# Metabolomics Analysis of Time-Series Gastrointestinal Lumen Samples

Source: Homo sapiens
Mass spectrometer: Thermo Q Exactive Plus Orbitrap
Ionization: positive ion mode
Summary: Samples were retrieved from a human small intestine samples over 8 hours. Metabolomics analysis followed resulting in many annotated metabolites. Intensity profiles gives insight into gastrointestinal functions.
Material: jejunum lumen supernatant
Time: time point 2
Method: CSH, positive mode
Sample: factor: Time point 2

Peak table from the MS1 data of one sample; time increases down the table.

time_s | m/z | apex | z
546 | 414.870 | 1.4e5 | -
546 | 734.826 | 1.0e5 | -
546 | 588.821 | 9.7e4 | -
546 | 264.930 | 9.0e4 | -
546 | 213.192 | 9.0e4 | -
546 | 196.160 | 1.5e5 | -
547 | 422.328 | 1.2e5 | -
547 | 666.838 | 1.1e5 | -
547 | 156.139 | 9.3e4 | -
547 | 237.077 | 1.8e5 | -
548 | 210.059 | 1.4e5 | -
548 | 239.149 | 9.9e4 | -
549 | 258.151 | 2.3e5 | -
549 | 319.245 | 9.8e4 | -
549 | 416.375 | 9.4e4 | -
549 | 142.004 | 4.0e5 | -
549 | 214.109 | 3.6e5 | -
549 | 214.068 | 2.2e5 | -
549 | 718.854 | 8.8e4 | -
549 | 238.068 | 8.5e4 | -
550 | 214.064 | 1.8e5 | -
550 | 158.035 | 1.3e5 | -
550 | 159.027 | 1.3e5 | -
550 | 142.997 | 2.9e5 | -
550 | 140.998 | 1.1e5 | -
550 | 196.122 | 8.5e4 | -
551 | 415.274 | 4.0e5 | -
551 | 304.262 | 1.6e5 | -
551 | 644.850 | 9.8e4 | -
551 | 350.232 | 9.3e4 | -
551 | 600.847 | 9.2e4 | -
551 | 338.268 | 8.5e4 | -
551 | 167.155 | 1.6e5 | -
551 | 385.380 | 1.5e5 | -
551 | 469.330 | 1.5e5 | -
551 | 292.227 | 9.8e4 | -
551 | 228.233 | 9.7e4 | -
551 | 339.346 | 8.8e4 | -
552 | 492.886 | 8.3e4 | -
554 | 352.247 | 1.5e5 | -
554 | 140.069 | 1.1e5 | -
554 | 432.240 | 9.6e4 | -
554 | 431.239 | 9.5e4 | -
554 | 366.374 | 1.3e5 | -
554 | 291.244 | 1.2e5 | -
554 | 252.233 | 9.6e4 | -
555 | 214.118 | 1.4e5 | -
555 | 230.141 | 9.3e4 | -
555 | 379.918 | 8.6e4 | -
555 | 145.018 | 8.2e4 | -
555 | 125.987 | 1.2e5 | -
555 | 196.222 | 8.8e4 | -
555 | 702.809 | 8.4e4 | -
555 | 776.813 | 8.3e4 | -
556 | 196.180 | 1.5e5 | -
556 | 718.855 | 8.9e4 | -
556 | 447.906 | 8.5e4 | -
556 | 173.079 | 2.7e5 | -
556 | 196.119 | 1.1e5 | -
557 | 142.004 | 3.5e5 | -
557 | 181.170 | 1.3e5 | -
558 | 546.833 | 1.2e5 | -
558 | 186.186 | 8.9e4 | -
558 | 158.021 | 1.1e5 | -
559 | 341.318 | 1.3e5 | -
559 | 198.134 | 1.0e5 | -
559 | 187.127 | 9.7e4 | -
559 | 141.959 | 8.1e4 | -
559 | 626.351 | 1.8e5 | 1
559 | 602.863 | 1.7e5 | -
559 | 213.232 | 1.1e5 | -
559 | 214.954 | 9.6e4 | -
559 | 354.896 | 1.4e5 | -
559 | 158.020 | 1.2e5 | -
560 | 490.871 | 1.2e5 | -
560 | 214.030 | 4.2e5 | -
560 | 284.911 | 1.5e5 | -
560 | 161.027 | 8.8e4 | -
560 | 186.055 | 7.9e4 | -
561 | 213.228 | 1.5e5 | -
561 | 197.168 | 1.1e5 | -
561 | 195.111 | 8.6e4 | -
561 | 198.177 | 3.0e5 | -
561 | 159.027 | 1.1e5 | -
561 | 167.035 | 8.8e4 | -
562 | 172.134 | 1.2e5 | -
563 | 195.187 | 1.6e5 | -
563 | 566.891 | 1.2e5 | -
563 | 196.222 | 7.4e4 | -
563 | 214.109 | 3.4e5 | -
563 | 130.162 | 1.9e5 | -
563 | 196.181 | 1.7e5 | -
564 | 198.196 | 1.3e5 | -
564 | 177.022 | 8.1e4 | -
564 | 140.127 | 1.2e5 | -
564 | 157.991 | 9.4e4 | -
565 | 256.047 | 9.1e4 | -
565 | 158.020 | 1.2e5 | -
565 | 214.118 | 1.1e5 | -
565 | 214.123 | 1.1e5 | -
565 | 160.032 | 1.0e5 | -
565 | 140.997 | 1.1e5 | -
565 | 234.116 | 8.7e4 | -
566 | 214.064 | 2.2e5 | -
567 | 196.181 | 1.5e5 | -
567 | 198.957 | 1.0e5 | -
567 | 644.850 | 9.2e4 | -
567 | 186.055 | 7.5e4 | -
569 | 209.202 | 1.6e5 | -
569 | 350.255 | 1.4e5 | -
569 | 217.105 | 2.9e5 | -
570 | 213.229 | 1.9e5 | -
570 | 214.957 | 1.8e5 | -
570 | 166.160 | 1.0e5 | -
570 | 164.137 | 9.7e4 | -
570 | 213.192 | 8.8e4 | -
570 | 215.106 | 1.2e5 | -
570 | 854.830 | 8.7e4 | -
571 | 142.004 | 4.2e5 | -
571 | 214.060 | 1.0e5 | -
571 | 760.826 | 9.0e4 | -
572 | 124.087 | 1.2e5 | -
572 | 786.842 | 1.1e5 | -
572 | 214.124 | 1.1e5 | -
574 | 799.759 | 4.2e5 | 1
574 | 841.806 | 2.9e5 | 1
574 | 855.820 | 2.7e5 | 1
574 | 196.162 | 1.1e5 | -
574 | 399.396 | 1.1e5 | -
574 | 319.245 | 9.7e4 | -
574 | 1166.960 | 2.3e5 | -
574 | 196.160 | 1.7e5 | -
574 | 217.099 | 9.8e4 | -
575 | 214.067 | 1.8e5 | -
575 | 770.719 | 1.3e5 | -
575 | 548.469 | 9.0e4 | -
575 | 121.029 | 8.4e4 | -
575 | 1167.962 | 1.6e5 | 1
575 | 592.833 | 9.1e4 | -
576 | 775.675 | 2.2e5 | -
576 | 252.233 | 8.6e4 | -
576 | 198.239 | 7.3e4 | -
577 | 158.020 | 1.2e5 | -
577 | 130.154 | 7.9e4 | -
578 | 196.180 | 1.6e5 | -
578 | 132.139 | 9.0e4 | -
578 | 198.177 | 2.8e5 | -
578 | 138.092 | 1.3e5 | -
578 | 180.160 | 1.2e5 | -
579 | 761.644 | 8.8e4 | -
579 | 214.061 | 1.1e5 | -
579 | 228.197 | 8.3e4 | -
579 | 196.222 | 8.2e4 | -
579 | 158.065 | 7.9e4 | -
580 | 805.553 | 1.3e5 | -
580 | 319.245 | 9.7e4 | -
580 | 155.155 | 9.1e4 | -
580 | 152.948 | 8.5e4 | -
580 | 186.054 | 8.3e4 | -
580 | 712.837 | 7.8e4 | -
580 | 278.249 | 1.0e5 | -
580 | 256.047 | 1.0e5 | -
580 | 682.809 | 9.7e4 | -
580 | 158.035 | 1.2e5 | -
581 | 196.181 | 1.7e5 | -
581 | 561.560 | 1.1e5 | -
581 | 196.120 | 1.0e5 | -
581 | 734.826 | 9.9e4 | -
581 | 223.217 | 8.5e4 | -
581 | 210.059 | 1.5e5 | -
581 | 448.352 | 1.4e5 | -
582 | 130.162 | 1.7e5 | -
582 | 140.069 | 1.0e5 | -
582 | 350.231 | 9.3e4 | -
583 | 142.004 | 3.9e5 | -
583 | 214.071 | 3.5e5 | -
583 | 214.953 | 1.1e5 | -
583 | 213.233 | 9.4e4 | -
583 | 215.036 | 9.8e4 | -
583 | 363.931 | 8.7e4 | -
584 | 158.020 | 1.3e5 | -
584 | 657.509 | 1.0e5 | -
584 | 214.121 | 9.2e4 | -
585 | 159.027 | 1.5e5 | -
585 | 372.048 | 8.7e4 | -
585 | 284.279 | 9.1e4 | -
586 | 200.193 | 2.1e5 | -
586 | 160.032 | 1.1e5 | -
586 | 178.134 | 1.2e5 | -
587 | 214.116 | 1.8e5 | -
587 | 626.351 | 1.6e5 | -
587 | 159.027 | 1.1e5 | -
588 | 214.109 | 2.2e5 | -
588 | 214.037 | 2.7e5 | -
588 | 125.987 | 1.5e5 | -
588 | 469.331 | 1.5e5 | -
588 | 138.092 | 9.6e4 | -
589 | 666.838 | 1.1e5 | -
590 | 198.177 | 2.8e5 | -
590 | 140.998 | 1.1e5 | -
